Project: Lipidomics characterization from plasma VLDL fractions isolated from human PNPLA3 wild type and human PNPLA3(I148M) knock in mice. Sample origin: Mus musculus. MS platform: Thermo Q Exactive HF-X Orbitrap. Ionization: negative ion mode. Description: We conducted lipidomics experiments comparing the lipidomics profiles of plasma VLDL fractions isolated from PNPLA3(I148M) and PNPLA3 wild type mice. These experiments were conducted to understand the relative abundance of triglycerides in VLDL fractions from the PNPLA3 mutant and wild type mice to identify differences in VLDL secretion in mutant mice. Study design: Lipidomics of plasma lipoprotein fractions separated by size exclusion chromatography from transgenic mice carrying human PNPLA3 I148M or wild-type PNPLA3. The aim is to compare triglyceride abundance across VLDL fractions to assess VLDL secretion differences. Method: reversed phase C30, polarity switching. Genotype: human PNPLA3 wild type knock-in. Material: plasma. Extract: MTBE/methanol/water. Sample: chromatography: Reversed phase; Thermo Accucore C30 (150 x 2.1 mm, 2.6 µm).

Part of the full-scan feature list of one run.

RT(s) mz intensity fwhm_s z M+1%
1061 209.927 7.0e4 12 - -
1061 292.090 6.6e4 14 - -
1062 216.118 1.0e5 57 - -
1062 278.111 9.1e4 75 - -
1063 235.919 8.0e4 15 - -
1063 616.871 6.0e4 6 - -
1064 652.829 6.8e4 13 - -
1065 218.078 1.0e5 39 - -
1065 736.585 6.3e4 6 - -
1066 482.467 1.1e5 43 - -
1066 250.161 9.9e4 95 - -
1066 552.943 9.1e4 11 - -
1066 920.953 5.6e4 10 - -
1067 840.946 8.1e4 17 - -
1067 239.903 7.7e4 9 - -
1067 228.905 6.5e4 11 - -
1067 306.919 9.4e4 36 - -
1067 414.125 7.7e4 15 - -
1067 385.939 7.2e4 11 - -
1067 346.997 7.0e4 5 - -
1067 250.964 5.8e4 9 - -
1068 362.876 1.4e5 7 - -
1068 249.214 1.3e5 32 - -
1068 413.091 1.0e5 43 - -
1068 427.156 7.7e4 27 - -
1068 428.102 5.2e4 10 - -
1069 212.911 1.8e5 7 - -
1069 236.930 1.6e5 45 - -
1069 709.648 9.9e4 31 - -
1069 288.937 6.4e4 8 - -
1069 510.498 6.4e4 14 - -
1070 525.491 8.5e4 10 - -
1070 358.087 8.4e4 64 - -
1071 362.942 8.7e4 20 - -
1071 425.401 8.2e4 11 - -
1071 273.121 8.0e4 20 - -
1071 540.509 7.2e4 11 - -
1071 344.091 6.2e4 8 - -
1072 399.960 6.8e4 18 - -
1072 512.478 6.5e4 14 - -
1072 582.882 6.4e4 8 - -
1073 396.892 8.7e4 29 - -
1073 514.921 7.4e4 23 - -
1074 238.932 8.0e4 6 - -
1074 262.989 7.9e4 10 - -
1074 709.648 9.8e4 16 - -
1074 287.069 8.0e4 32 - -
1074 427.972 7.5e4 6 - -
1075 264.934 8.4e4 14 - -
1075 253.089 8.3e4 9 - -
1076 317.966 1.1e5 16 - -
1076 315.083 7.8e4 10 - -
1077 224.999 1.6e5 18 - -
1077 241.095 5.9e4 10 - -
1078 602.854 8.0e4 6 - -
1078 300.081 7.7e4 7 - -
1078 525.471 7.6e4 9 - -
1078 294.179 5.8e4 6 - -
1079 235.919 7.2e4 25 - -
1079 508.895 5.8e4 8 - -
1079 472.915 5.5e4 9 - -
1080 285.909 1.1e5 46 - -
1080 482.958 9.3e4 70 - -
1080 468.451 8.0e4 11 - -
1080 208.073 7.9e4 24 - -
1080 349.875 7.3e4 7 - -
1081 536.864 1.1e5 8 - -
1081 525.490 8.8e4 17 - -
1082 550.880 9.9e4 26 - -
1083 212.911 1.5e5 5 - -
1083 540.509 9.0e4 4 - -
1083 624.859 8.5e4 25 - -
1083 425.401 8.3e4 12 - -
1083 247.795 7.4e4 17 - -
1083 472.936 7.0e4 18 - -
1083 471.943 6.6e4 8 - -
1083 237.931 5.4e4 6 - -
1084 772.958 9.3e4 11 - -
1084 248.831 9.1e4 12 - -
1084 552.943 8.2e4 17 - -
1085 560.876 1.3e5 7 - -
1085 292.090 1.0e5 4 - -
1085 595.568 7.9e4 8 - -
1085 238.008 6.5e4 25 - -
1086 325.185 1.2e5 47 - -
1086 300.082 1.1e5 39 - -
1086 731.623 7.9e4 18 - -
1086 313.046 7.3e4 7 - -
1087 208.073 1.1e5 32 - -
1087 513.452 8.4e4 46 - -
1087 510.498 8.0e4 20 - -
1087 540.924 5.1e4 8 - -
1088 616.870 7.7e4 6 - -
1088 538.529 7.1e4 11 - -
1088 257.126 6.8e4 5 - -
1088 550.945 7.7e4 25 - -
1088 342.053 7.1e4 4 - -
1088 262.990 6.8e4 6 - -
1088 344.091 6.6e4 7 - -
1088 793.631 6.3e4 9 - -
